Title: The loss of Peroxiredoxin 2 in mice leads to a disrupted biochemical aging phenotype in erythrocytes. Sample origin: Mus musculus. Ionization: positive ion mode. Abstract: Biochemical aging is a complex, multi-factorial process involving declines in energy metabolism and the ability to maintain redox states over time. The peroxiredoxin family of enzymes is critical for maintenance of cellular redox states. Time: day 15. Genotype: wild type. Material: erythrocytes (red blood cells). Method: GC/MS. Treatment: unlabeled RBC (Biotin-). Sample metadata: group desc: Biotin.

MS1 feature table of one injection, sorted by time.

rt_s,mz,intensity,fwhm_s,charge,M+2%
861,326.2,6.5e4,2,-,-
861,129.2,6.5e4,2,-,-
861,205.9,1.4e5,3,-,-
861,205.0,9.7e4,2,-,-
861,430.2,5.9e4,1,-,-
862,95.2,7.3e4,2,-,-
862,149.1,9.0e4,4,-,-
862,96.9,7.1e4,5,-,-
862,58.8,6.1e4,3,-,-
862,489.2,5.9e4,1,-,-
862,299.0,1.3e5,1,1,15
862,55.1,8.6e4,4,-,-
862,131.2,7.5e4,4,-,-
862,205.3,1.2e5,2,-,-
862,194.2,6.4e4,1,-,-
863,192.1,9.5e4,6,-,-
863,340.6,1.3e5,2,-,-
863,119.0,7.5e4,2,-,-
863,269.2,5.9e4,3,-,-
863,190.1,6.9e4,3,-,-
864,169.1,6.8e4,2,-,-
864,315.2,1.0e5,1,1,-
864,71.3,6.4e4,1,-,-
864,134.9,1.0e5,3,-,-
864,117.1,8.5e4,2,-,-
864,96.7,7.6e4,2,-,-
864,222.3,7.3e4,1,-,-
864,146.8,2.7e5,2,-,-
865,72.2,2.3e5,1,-,-
865,266.2,7.0e4,1,-,-
865,163.0,6.8e4,2,-,-
865,324.4,7.1e4,4,-,-
865,268.0,5.9e4,4,-,-
865,221.4,8.3e4,1,-,-
865,115.1,7.9e4,2,-,-
865,280.4,1.4e5,3,-,-
865,327.1,1.2e5,6,-,-
866,205.5,1.9e5,3,-,-
866,340.2,7.1e4,2,-,-
866,401.1,6.7e4,2,-,-
866,265.1,9.7e4,11,-,-
867,192.1,9.8e4,9,-,-
867,97.1,9.3e4,1,-,-
867,268.9,6.3e4,2,-,-
868,429.1,1.3e5,2,-,-
868,206.2,2.2e5,1,-,-
868,279.3,8.7e4,2,-,-
868,210.2,6.6e4,3,-,-
868,132.7,1.5e5,2,-,-
868,299.2,9.3e4,3,1,-
868,77.1,9.2e4,3,-,-
869,132.1,7.2e4,2,-,-
869,211.1,6.3e4,1,-,-
869,267.1,1.7e5,3,-,-
869,340.4,1.3e5,2,-,-
869,149.1,9.4e4,7,-,-
869,131.3,8.7e4,3,-,-
869,119.0,7.2e4,3,-,-
869,163.1,6.7e4,2,-,-
869,96.7,1.0e5,2,-,-
870,177.1,7.0e4,11,-,-
870,129.4,6.8e4,1,-,-
870,315.2,6.6e4,1,-,-
870,356.1,5.8e4,2,-,-
870,283.3,1.3e5,2,-,-
871,343.1,8.6e4,4,-,-
871,205.2,1.1e5,7,-,-
871,190.3,7.2e4,3,-,-
871,69.0,7.0e4,2,-,-
872,264.4,6.9e4,1,-,-
872,324.7,1.0e5,2,-,-
872,72.0,8.5e4,2,-,-
873,117.1,7.6e4,3,-,-
873,146.1,8.4e4,6,-,-
873,119.0,6.4e4,5,-,-
873,283.9,6.1e4,2,-,-
873,282.1,2.0e5,13,-,-
873,299.2,9.5e4,2,-,-
873,342.7,7.1e4,3,-,-
873,203.9,6.8e4,2,-,-
874,430.2,8.7e4,3,-,-
874,195.2,8.4e4,2,-,-
874,339.7,5.9e4,3,-,-
874,326.2,1.0e5,1,-,-
874,264.7,6.8e4,3,-,-
874,161.1,6.5e4,1,-,-
875,284.3,6.1e4,3,-,-
875,96.0,1.8e5,6,-,-
875,116.9,6.7e4,1,-,-
875,249.4,6.5e4,2,-,-
875,415.1,7.3e4,6,-,-
875,76.1,6.8e4,2,-,-
875,340.1,6.6e4,3,-,-
876,190.6,1.2e5,4,-,-
876,87.1,6.7e4,1,-,-
876,134.1,6.6e4,2,-,-
876,55.0,5.8e4,2,-,-
876,163.1,6.8e4,4,-,-
876,114.9,5.9e4,4,-,-
876,265.1,1.2e5,2,-,-
876,194.1,8.7e4,1,-,-
876,220.1,6.8e4,2,-,-
876,197.1,5.9e4,2,-,-
877,280.2,1.5e5,4,-,-
877,176.9,6.6e4,2,-,-
877,342.1,1.5e5,4,-,-
877,204.1,8.2e4,2,-,-
877,71.7,8.5e4,2,-,-
877,356.0,8.0e4,1,-,-
878,327.0,1.4e5,5,-,-
878,269.3,7.7e4,1,-,-
878,343.2,1.1e5,3,-,-
879,178.0,6.1e4,1,-,-
879,134.2,1.3e5,1,-,-
879,342.9,8.0e4,2,-,-
879,266.3,6.1e4,2,-,-
879,119.1,2.4e5,1,-,-
879,204.1,1.3e5,1,-,-
879,103.0,9.7e4,2,-,-
879,430.1,8.3e4,2,-,-
879,325.2,8.2e4,2,-,-
879,299.1,6.7e4,2,-,-
879,176.5,6.4e4,3,-,-
879,279.2,5.9e4,2,-,-
880,356.2,7.9e4,2,-,-
880,129.0,6.5e4,4,-,-
880,340.5,9.8e4,2,-,-
880,338.6,7.4e4,1,-,-
881,206.1,2.4e5,3,-,-
882,282.9,1.4e5,2,-,-
882,265.0,1.2e5,5,-,-
882,357.5,2.6e5,2,-,-
882,223.3,1.4e5,2,-,-
882,448.6,1.1e5,2,-,-
882,462.7,9.8e4,2,-,-
882,463.6,9.3e4,2,-,-
882,336.6,7.4e4,2,-,-
882,309.3,7.2e4,2,-,-
883,86.2,2.5e5,1,-,-
883,100.2,2.1e5,2,-,-
883,180.2,2.1e5,2,-,-
883,222.2,2.1e5,2,-,-
883,371.7,2.0e5,2,-,-
883,303.3,1.8e5,2,-,-
883,344.3,1.4e5,2,-,-
883,60.1,1.2e5,2,-,-
883,317.4,1.0e5,3,-,-
883,236.3,9.7e4,2,-,-
883,277.4,7.4e4,3,-,-
883,62.1,7.2e4,2,-,-
883,290.3,6.6e4,2,-,-
883,462.2,6.6e4,3,-,-
883,431.5,6.4e4,2,-,-
883,299.1,6.2e4,2,-,-
883,114.1,2.0e5,2,-,-
883,232.2,2.0e5,2,-,-
883,356.2,1.9e5,2,-,-
883,230.0,9.7e4,2,-,-
883,316.0,6.0e4,2,-,-
883,457.0,2.6e5,2,-,-
883,140.3,2.3e5,2,-,-
883,235.3,2.3e5,2,1,-
883,323.6,1.8e5,1,-,-
883,289.4,1.4e5,2,-,-
883,351.3,1.4e5,2,-,-
883,321.7,1.2e5,1,-,-
883,350.7,1.0e5,2,-,-
883,455.1,8.2e4,2,-,-
883,295.1,8.1e4,3,-,-
883,348.5,8.0e4,1,-,-
883,251.2,7.8e4,4,-,-
883,415.7,6.8e4,2,-,-
883,224.1,6.8e4,1,-,-
883,170.3,2.8e5,1,-,-
883,184.2,2.6e5,1,-,-
883,299.3,2.6e5,2,-,-
883,243.3,2.5e5,1,-,-
883,258.3,2.4e5,1,-,-
883,287.3,2.4e5,1,-,-
883,89.2,2.4e5,1,-,-
883,168.2,2.3e5,2,-,-
883,244.5,2.3e5,2,-,-
883,313.4,2.2e5,1,-,-
883,366.6,2.2e5,1,-,-
883,239.2,2.1e5,1,-,-
883,210.2,2.0e5,2,-,-
883,342.2,2.0e5,4,-,-
883,456.3,1.9e5,2,-,-
883,312.3,1.7e5,1,-,-
883,269.2,1.7e5,1,-,-
883,442.5,1.5e5,1,-,-
883,315.3,1.4e5,2,-,-
883,242.3,1.4e5,1,-,-
883,252.4,1.4e5,1,-,-
883,416.3,1.3e5,1,1,-
883,253.2,1.2e5,1,-,-
883,102.1,1.2e5,1,-,-
883,225.3,1.2e5,2,-,-
883,87.1,1.1e5,2,-,-
883,251.7,1.1e5,1,-,-
